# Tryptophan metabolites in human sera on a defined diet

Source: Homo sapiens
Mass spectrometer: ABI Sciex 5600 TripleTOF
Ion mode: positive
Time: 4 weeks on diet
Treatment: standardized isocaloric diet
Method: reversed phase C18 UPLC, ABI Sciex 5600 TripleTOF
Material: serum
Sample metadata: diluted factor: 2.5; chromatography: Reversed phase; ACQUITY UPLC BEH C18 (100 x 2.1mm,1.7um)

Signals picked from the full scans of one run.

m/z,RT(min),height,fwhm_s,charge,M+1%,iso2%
110.018,0.65,2.9e3,11,-,-,-
82.019,0.65,8.2e2,9,-,-,-
147.126,0.69,9.2e2,16,-,-,-
272.974,0.73,1.8e3,11,-,-,-
327.088,0.73,1.4e3,16,-,-,-
191.096,0.73,1.2e3,16,-,-,-
299.235,0.73,9.0e2,21,1,27,12
200.061,0.77,8.4e2,16,-,-,-
226.975,0.88,6.7e4,14,-,-,-
430.964,0.88,5.6e4,14,1,7,3
362.968,0.88,3.5e4,14,-,-,-
498.960,0.88,3.0e4,14,1,9,-
90.983,0.88,1.5e4,16,-,-,-
378.944,0.88,3.6e3,14,1,7,10
294.972,0.88,3.3e3,16,-,-,-
219.106,0.88,2.3e3,16,-,-,-
158.979,0.92,4.2e4,14,-,-,-
203.073,0.96,7.0e4,7,1,15,-
140.081,0.96,9.9e3,11,-,-,-
162.128,0.96,9.6e3,12,-,-,-
130.062,0.96,3.7e3,7,-,-,-
114.076,0.96,2.6e3,9,-,-,-
104.115,0.96,2.2e3,7,-,-,-
116.080,1.00,1.3e4,9,-,-,-
118.096,1.00,1.1e4,7,1,7,-
245.100,1.00,8.2e3,9,1,20,-
276.149,1.00,4.3e3,7,-,-,-
70.070,1.00,3.2e3,9,-,-,-
291.151,1.00,8.7e2,11,-,-,-
72.085,1.04,9.0e3,7,-,-,-
196.127,1.08,1.3e3,7,-,-,-
60.048,1.11,4.5e3,11,-,-,-
130.097,1.11,1.7e3,11,-,-,-
261.122,1.11,1.5e3,9,-,-,-
276.173,1.11,1.1e3,11,-,-,-
169.052,1.15,1.6e4,7,-,-,-
262.157,1.15,1.1e4,9,-,-,-
79.027,1.19,3.0e4,9,1,5,9
64.001,1.19,4.1e3,11,-,-,-
61.014,1.19,1.0e3,11,-,-,-
